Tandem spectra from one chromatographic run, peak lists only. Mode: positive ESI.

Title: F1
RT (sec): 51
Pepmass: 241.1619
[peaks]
89.059, 3
103.073, 9
110.108, 6
121.086, 100
122.086, 10
143.032, 5
143.069, 16
144.074, 8
157.987, 6
165.096, 3
215.063, 5
223.138, 5

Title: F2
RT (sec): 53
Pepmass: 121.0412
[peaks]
85.065, 5
89.021, 3
89.061, 54
103.076, 100
107.067, 4
121.042, 78

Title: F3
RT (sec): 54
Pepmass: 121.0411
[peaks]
88.876, 3
89.061, 25
90.051, 7
90.065, 6
90.943, 2
98.036, 4
103.074, 9
104.075, 4
119.011, 5
121.042, 100

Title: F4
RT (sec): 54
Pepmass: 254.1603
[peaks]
143.119, 1
167.115, 3
169.086, 1
177.037, 2
184.113, 2
191.098, 1
192.114, 2
194.132, 4
195.072, 2
195.111, 35
196.090, 2
196.115, 3
204.182, 1
212.140, 3
220.112, 2
237.144, 3
254.161, 100

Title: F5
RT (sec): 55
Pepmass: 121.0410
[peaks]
85.064, 9
89.061, 33
94.077, 7
103.077, 33
104.077, 9
121.040, 100

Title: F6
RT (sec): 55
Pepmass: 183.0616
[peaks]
110.067, 10
122.054, 7
123.089, 9
124.086, 8
125.020, 6
127.006, 8
130.971, 2
140.047, 6
141.957, 5
152.016, 7
159.917, 9
159.971, 26
162.010, 9
165.040, 7
165.095, 9
183.065, 100

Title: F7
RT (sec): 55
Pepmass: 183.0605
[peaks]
100.074, 6
111.074, 4
113.962, 6
116.071, 7
121.064, 3
121.089, 6
122.091, 13
123.075, 4
125.023, 6
141.959, 11
143.071, 5
154.049, 5
156.079, 4
159.970, 14
160.965, 4
165.054, 4
183.063, 100

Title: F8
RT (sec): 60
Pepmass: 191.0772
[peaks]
144.110, 8
162.082, 12
167.961, 10
191.079, 100

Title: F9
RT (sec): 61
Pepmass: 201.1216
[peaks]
80.947, 11
100.068, 15
109.097, 13
143.071, 9
166.092, 23
173.044, 8
173.118, 17
175.020, 12
183.112, 19
185.127, 12
201.122, 100

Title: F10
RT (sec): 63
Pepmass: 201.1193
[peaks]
86.095, 26
100.071, 25
132.102, 17
143.067, 20
153.109, 30
156.075, 20
173.131, 100
174.106, 4
183.108, 25
183.995, 13

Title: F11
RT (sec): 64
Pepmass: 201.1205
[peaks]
90.957, 6
96.055, 8
114.091, 6
173.124, 23
183.097, 6
201.123, 100

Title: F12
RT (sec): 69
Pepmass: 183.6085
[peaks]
86.063, 68
91.055, 68
97.103, 40
110.055, 72
110.069, 53
113.971, 16
115.964, 57
124.079, 81
125.055, 15
141.960, 43
157.087, 37
159.970, 34
161.981, 45
163.121, 67
165.060, 49
165.093, 56
166.069, 33
167.062, 29
177.981, 86
182.079, 100

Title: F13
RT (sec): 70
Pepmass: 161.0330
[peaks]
100.079, 42
102.091, 73
118.053, 9
120.072, 9
121.037, 16
125.062, 16
161.035, 100

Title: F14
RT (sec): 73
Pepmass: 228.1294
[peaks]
93.045, 9
113.112, 18
141.106, 14
167.080, 10
169.097, 37
170.088, 17
183.014, 12
187.959, 8
193.157, 10
198.950, 7
204.974, 16
209.114, 12
211.109, 100
212.108, 21
222.061, 4

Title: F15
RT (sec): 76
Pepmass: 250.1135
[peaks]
83.019, 61
84.956, 100
178.123, 58
179.134, 41
191.068, 97
191.104, 72
206.022, 54
211.109, 43
223.161, 73
227.129, 45

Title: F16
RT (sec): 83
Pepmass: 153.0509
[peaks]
97.026, 8
111.096, 22
136.074, 16
153.052, 100

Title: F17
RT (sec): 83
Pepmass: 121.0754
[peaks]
94.069, 7
103.077, 3
121.075, 100

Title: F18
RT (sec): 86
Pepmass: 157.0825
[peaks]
106.990, 6
157.085, 100

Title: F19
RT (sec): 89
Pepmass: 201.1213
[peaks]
86.099, 13
87.057, 5
99.051, 9
123.078, 9
128.103, 6
137.086, 2
155.085, 9
171.117, 10
173.126, 9
173.788, 2
183.106, 8
185.110, 5
201.124, 100

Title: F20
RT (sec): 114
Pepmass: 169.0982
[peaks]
99.054, 5
109.046, 3
113.107, 18
141.058, 2
141.103, 40
142.103, 6
169.097, 100

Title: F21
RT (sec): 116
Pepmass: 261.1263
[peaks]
130.053, 40
141.925, 20
157.134, 22
167.123, 27
169.085, 13
176.086, 14
185.118, 42
200.090, 22
203.088, 16
203.125, 18
213.130, 6
221.095, 14
245.090, 100

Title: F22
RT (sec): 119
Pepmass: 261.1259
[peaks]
83.048, 17
175.088, 13
185.136, 19
187.090, 9
189.049, 10
197.091, 7
197.123, 10
209.097, 12
215.092, 16
219.050, 9
228.111, 8
245.065, 11
245.091, 100
246.103, 11
248.004, 7
254.155, 7
259.136, 8

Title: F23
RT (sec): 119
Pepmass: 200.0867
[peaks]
97.099, 53
107.085, 100
125.102, 44
143.075, 67
145.160, 28
153.066, 37
158.956, 84
176.974, 52

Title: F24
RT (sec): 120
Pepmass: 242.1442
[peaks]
155.086, 8
181.016, 5
181.096, 5
197.113, 12
197.129, 13
207.139, 8
225.123, 100
226.128, 7
231.125, 6

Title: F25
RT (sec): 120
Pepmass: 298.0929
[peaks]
96.087, 4
97.028, 5
136.062, 86
137.068, 4
145.034, 3
163.042, 5
164.091, 4
167.177, 3
185.166, 3
229.075, 3
239.155, 3
239.238, 3
253.133, 4
257.251, 6
258.253, 5
281.250, 4
298.097, 100

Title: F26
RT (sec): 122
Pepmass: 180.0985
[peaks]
84.967, 14
119.050, 11
120.081, 76
121.065, 11
121.082, 23
133.076, 19
134.996, 8
145.082, 9
147.053, 8
153.101, 12
163.079, 8
163.090, 10
180.101, 100

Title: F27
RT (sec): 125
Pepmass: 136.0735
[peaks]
91.056, 59
136.076, 100

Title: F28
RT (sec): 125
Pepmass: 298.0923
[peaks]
97.029, 12
133.092, 10
136.062, 100
137.067, 10
145.049, 11
165.051, 7
179.077, 10
197.192, 7
217.099, 13
237.145, 10
239.243, 15
245.137, 8
257.249, 27
259.269, 9
262.144, 4
265.183, 9
296.133, 10

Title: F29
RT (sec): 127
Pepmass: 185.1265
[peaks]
110.072, 13
112.113, 18
114.956, 9
118.961, 11
128.107, 10
149.095, 8
157.134, 13
161.974, 11
167.985, 13
169.081, 7
178.997, 6
180.058, 14
181.950, 12
185.126, 100

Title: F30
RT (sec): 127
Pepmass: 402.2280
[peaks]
133.066, 40
171.103, 12
187.094, 29
196.025, 36
197.093, 40
202.121, 20
215.098, 17
226.126, 37
227.116, 39
232.123, 36
238.047, 32
246.122, 33
257.044, 41
257.158, 54
267.111, 47
268.172, 53
270.183, 81
271.181, 100
283.835, 32
304.174, 24
311.122, 24
313.050, 37
341.100, 21
385.225, 29

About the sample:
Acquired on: maXis
Preparation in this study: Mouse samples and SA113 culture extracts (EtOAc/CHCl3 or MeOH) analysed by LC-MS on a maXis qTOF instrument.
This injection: strain: SA113; extract: ethyl acetate/chloroform; run type: medium control
Data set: Staphylococcus aureus SA113 - Mice atopic dermatitis experiments
Keywords: atopic dermatitis, Staphylococcus aureus
